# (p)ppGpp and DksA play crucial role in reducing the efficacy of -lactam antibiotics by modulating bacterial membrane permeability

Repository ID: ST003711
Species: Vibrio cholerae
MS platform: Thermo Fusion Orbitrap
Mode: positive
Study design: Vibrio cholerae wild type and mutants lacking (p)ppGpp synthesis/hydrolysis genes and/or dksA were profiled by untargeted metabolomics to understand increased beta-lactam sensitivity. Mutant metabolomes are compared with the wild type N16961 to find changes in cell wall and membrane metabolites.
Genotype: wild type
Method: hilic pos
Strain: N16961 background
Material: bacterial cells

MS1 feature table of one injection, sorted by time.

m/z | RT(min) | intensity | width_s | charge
155.0540 | 3.03 | 3.8e4 | 12 | -
357.3265 | 3.03 | 2.9e4 | 9 | -
128.0697 | 3.03 | 2.7e4 | 16 | -
386.2387 | 3.03 | 1.9e4 | 12 | -
750.4121 | 3.03 | 1.7e4 | 11 | -
248.2373 | 3.03 | 1.7e4 | 11 | -
666.3911 | 3.03 | 1.4e4 | 7 | -
710.4169 | 3.03 | 1.2e4 | 9 | -
578.3381 | 3.03 | 1.1e4 | 7 | -
304.1868 | 3.06 | 4.3e4 | 9 | -
369.9624 | 3.06 | 3.4e4 | 7 | -
406.2361 | 3.06 | 3.0e4 | 11 | -
706.3857 | 3.06 | 2.6e4 | 9 | -
450.2623 | 3.06 | 2.5e4 | 9 | 2
618.3334 | 3.06 | 2.4e4 | 7 | -
662.3595 | 3.06 | 2.2e4 | 9 | -
430.2650 | 3.06 | 1.9e4 | 11 | -
472.2755 | 3.06 | 1.9e4 | 14 | -
408.2518 | 3.06 | 1.7e4 | 7 | -
490.2861 | 3.06 | 1.3e4 | 11 | -
452.2777 | 3.06 | 1.2e4 | 7 | -
384.2228 | 3.06 | 1.1e4 | 9 | -
534.3123 | 3.06 | 1.1e4 | 11 | -
389.2395 | 3.06 | 1.1e4 | 7 | -
416.7009 | 3.06 | 1.0e4 | 7 | -
228.2686 | 3.09 | 8.0e4 | 9 | -
358.2072 | 3.09 | 5.6e4 | 7 | -
231.1704 | 3.09 | 5.6e4 | 9 | -
428.2492 | 3.09 | 3.7e4 | 9 | 2
402.2336 | 3.09 | 3.4e4 | 7 | -
150.1125 | 3.12 | 7.7e4 | 7 | -
263.1390 | 3.12 | 6.1e4 | 7 | -
320.1817 | 3.12 | 6.0e4 | 5 | -
203.1390 | 3.12 | 4.8e4 | 7 | -
290.1711 | 3.12 | 4.6e4 | 7 | -
345.2138 | 3.12 | 3.3e4 | 9 | -
260.1606 | 3.12 | 3.0e4 | 7 | -
274.1762 | 3.12 | 2.8e4 | 12 | -
97.0398 | 3.12 | 1.3e4 | 14 | -
505.1835 | 3.12 | 1.1e4 | 106 | -
203.2230 | 3.12 | 1.1e4 | 27 | -
127.0503 | 3.12 | 8.1e3 | 11 | -
89.0598 | 3.12 | 6.8e3 | 23 | -
194.8549 | 3.12 | 6.4e3 | 16 | -
701.4098 | 3.12 | 6.2e3 | 50 | -
121.0397 | 3.15 | 6.9e4 | 7 | -
291.2278 | 3.15 | 6.3e4 | 7 | -
320.2948 | 3.15 | 6.0e4 | 7 | -
229.1547 | 3.15 | 5.9e4 | 11 | -
276.1554 | 3.15 | 5.6e4 | 7 | -
254.9668 | 3.15 | 5.3e4 | 11 | -
189.1234 | 3.15 | 3.6e4 | 7 | -
102.1278 | 3.15 | 3.2e4 | 135 | -
353.2224 | 3.15 | 3.1e4 | 192 | 1
113.0477 | 3.15 | 3.0e4 | 14 | -
95.0241 | 3.15 | 2.5e4 | 23 | -
300.1918 | 3.15 | 2.1e4 | 12 | -
231.1340 | 3.15 | 2.1e4 | 7 | -
238.9929 | 3.15 | 2.0e4 | 9 | -
170.1037 | 3.15 | 2.0e4 | 16 | -
328.8995 | 3.15 | 1.9e4 | 12 | -
314.2075 | 3.15 | 1.9e4 | 7 | -
415.1015 | 3.15 | 1.7e4 | 23 | -
133.0721 | 3.15 | 1.7e4 | 14 | -
146.0812 | 3.15 | 9.0e3 | 32 | -
95.0605 | 3.15 | 8.1e3 | 48 | -
355.9184 | 3.15 | 7.2e3 | 9 | -
86.0966 | 3.15 | 6.7e3 | 16 | -
377.1456 | 3.17 | 7.3e4 | 23 | 1
214.2529 | 3.17 | 6.1e4 | 7 | -
484.2542 | 3.17 | 5.8e4 | 183 | -
224.0909 | 3.17 | 2.1e4 | 11 | -
228.2322 | 3.17 | 1.8e4 | 210 | -
556.2754 | 3.17 | 1.1e4 | 44 | -
284.2948 | 3.17 | 1.0e4 | 12 | -
330.8969 | 3.17 | 9.2e3 | 11 | -
247.2268 | 3.17 | 8.6e3 | 41 | -
402.8320 | 3.17 | 7.3e3 | 11 | -
122.0965 | 3.17 | 7.3e3 | 19 | -
171.9884 | 3.17 | 6.6e3 | 7 | -
69.0449 | 3.17 | 6.1e3 | 12 | -
344.2121 | 3.20 | 6.8e4 | 7 | -
402.3579 | 3.20 | 6.5e4 | 7 | -
285.0829 | 3.20 | 4.7e4 | 9 | -
134.0326 | 3.20 | 4.3e4 | 18 | -
361.1394 | 3.20 | 3.1e4 | 7 | -
259.1037 | 3.20 | 2.8e4 | 16 | -
153.0408 | 3.20 | 1.9e4 | 9 | -
360.9947 | 3.20 | 1.8e4 | 7 | -
798.7817 | 3.20 | 1.5e4 | 92 | -
260.1856 | 3.20 | 1.4e4 | 23 | -
187.9623 | 3.20 | 1.3e4 | 14 | -
430.2437 | 3.20 | 1.2e4 | 160 | -
203.0429 | 3.20 | 1.2e4 | 14 | -
522.5974 | 3.20 | 1.1e4 | 81 | -
255.2431 | 3.20 | 9.8e3 | 170 | -
240.8662 | 3.20 | 7.7e3 | 28 | -
256.2635 | 3.20 | 7.6e3 | 131 | -
754.9256 | 3.20 | 7.2e3 | 16 | -
759.2218 | 3.20 | 7.2e3 | 26 | -
248.1856 | 3.20 | 6.1e3 | 19 | -
293.2435 | 3.23 | 5.7e4 | 16 | 1
139.9147 | 3.23 | 5.6e4 | 140 | -
192.1747 | 3.23 | 4.6e4 | 5 | -
323.0389 | 3.23 | 2.7e4 | 9 | -
206.0668 | 3.23 | 2.0e4 | 356 | -
477.3091 | 3.23 | 1.7e4 | 9 | -
218.1540 | 3.23 | 8.4e3 | 46 | -
71.0857 | 3.23 | 7.0e3 | 48 | -
106.0652 | 3.23 | 5.8e3 | 27 | -
289.7771 | 3.26 | 3.0e4 | 115 | -
345.7385 | 3.26 | 1.8e4 | 105 | -
273.8031 | 3.26 | 1.6e4 | 128 | -
495.6009 | 3.26 | 1.6e4 | 126 | -
363.7097 | 3.29 | 3.1e4 | 101 | -
155.1543 | 3.29 | 1.1e4 | 7 | -
602.4701 | 3.29 | 8.7e3 | 14 | -
104.9924 | 3.29 | 8.0e3 | 90 | -
450.6105 | 3.29 | 7.4e3 | 7 | -
309.2466 | 3.29 | 7.4e3 | 39 | -
118.0652 | 3.29 | 6.6e3 | 21 | -
905.4255 | 3.29 | 6.3e3 | 14 | -
842.6378 | 3.32 | 1.1e4 | 89 | -
197.8733 | 3.32 | 8.1e3 | 94 | -
382.6698 | 3.32 | 7.1e3 | 9 | -
137.9436 | 3.32 | 7.0e3 | 28 | -
634.4181 | 3.35 | 8.0e3 | 12 | -
479.6268 | 3.35 | 7.4e3 | 12 | -
306.2640 | 3.35 | 6.7e3 | 12 | -
441.6370 | 3.35 | 6.7e3 | 11 | -
220.1180 | 3.38 | 2.9e4 | 14 | -
369.3476 | 3.38 | 2.4e4 | 9 | -
242.1387 | 3.38 | 1.8e4 | 30 | -
684.2030 | 3.38 | 1.4e4 | 94 | -
448.2542 | 3.41 | 8.4e3 | 146 | -
694.3738 | 3.41 | 7.6e3 | 18 | -
924.3578 | 3.41 | 7.5e3 | 71 | -
189.0524 | 3.41 | 7.4e3 | 46 | -
445.1200 | 3.41 | 6.9e3 | 25 | -
689.4945 | 3.41 | 5.5e3 | 14 | -
680.4802 | 3.44 | 2.9e4 | 162 | -
200.1645 | 3.44 | 2.5e4 | 12 | -
172.1525 | 3.44 | 1.6e4 | 23 | -
313.1272 | 3.44 | 1.5e4 | 9 | -
678.7039 | 3.44 | 1.5e4 | 19 | -
302.2326 | 3.44 | 1.2e4 | 34 | -
534.2911 | 3.44 | 1.1e4 | 151 | -
818.3593 | 3.44 | 1.1e4 | 147 | -
111.0918 | 3.44 | 8.2e3 | 98 | -
889.4520 | 3.44 | 8.1e3 | 19 | -
509.5775 | 3.44 | 6.2e3 | 28 | -
344.9997 | 3.47 | 3.3e4 | 19 | -
528.8416 | 3.47 | 2.3e4 | 21 | -
248.7813 | 3.47 | 2.1e4 | 128 | -
663.4537 | 3.47 | 1.9e4 | 42 | -
259.2268 | 3.47 | 1.7e4 | 147 | -
202.0108 | 3.47 | 1.5e4 | 14 | -
123.1169 | 3.47 | 1.2e4 | 12 | -
841.6016 | 3.47 | 1.1e4 | 78 | -
134.0635 | 3.47 | 1.1e4 | 206 | -
337.3143 | 3.47 | 1.0e4 | 158 | -
516.8620 | 3.47 | 1.0e4 | 14 | -
492.8649 | 3.47 | 1.0e4 | 16 | -
381.2174 | 3.47 | 9.6e3 | 112 | -
502.2436 | 3.47 | 9.4e3 | 136 | -
886.4932 | 3.47 | 8.8e3 | 11 | -
293.1748 | 3.47 | 8.8e3 | 80 | -
676.7069 | 3.47 | 8.4e3 | 14 | -
357.2402 | 3.47 | 7.7e3 | 21 | -
322.0548 | 3.47 | 7.1e3 | 18 | -
427.3783 | 3.47 | 7.0e3 | 46 | -
190.8232 | 3.47 | 6.9e3 | 16 | -
323.2986 | 3.47 | 6.8e3 | 44 | -
264.2533 | 3.47 | 6.7e3 | 42 | -
555.8607 | 3.47 | 6.4e3 | 14 | -
575.1246 | 3.50 | 4.7e4 | 19 | -
235.1540 | 3.50 | 3.6e4 | 303 | -
343.3319 | 3.50 | 2.6e4 | 11 | -
420.9298 | 3.50 | 2.4e4 | 19 | -
305.2687 | 3.50 | 2.3e4 | 275 | -
202.9459 | 3.50 | 2.2e4 | 11 | -
203.0810 | 3.50 | 2.1e4 | 9 | -
201.4179 | 3.50 | 2.0e4 | 14 | -
350.3266 | 3.50 | 2.0e4 | 314 | -
174.1277 | 3.50 | 2.0e4 | 358 | -
296.2099 | 3.50 | 1.9e4 | 11 | -
407.9955 | 3.50 | 1.9e4 | 18 | -
662.7299 | 3.50 | 1.8e4 | 19 | -
532.8363 | 3.50 | 1.6e4 | 18 | -
435.6450 | 3.50 | 1.6e4 | 26 | -
606.7687 | 3.50 | 1.6e4 | 19 | -
329.0259 | 3.50 | 1.4e4 | 18 | -
497.5982 | 3.50 | 1.4e4 | 99 | -
588.7976 | 3.50 | 1.3e4 | 19 | -
423.6657 | 3.50 | 1.2e4 | 105 | -
899.4343 | 3.50 | 1.1e4 | 64 | -
436.2542 | 3.50 | 1.0e4 | 73 | -
564.4804 | 3.50 | 1.0e4 | 16 | -
306.7399 | 3.50 | 9.8e3 | 121 | -
390.1619 | 3.50 | 9.3e3 | 18 | -
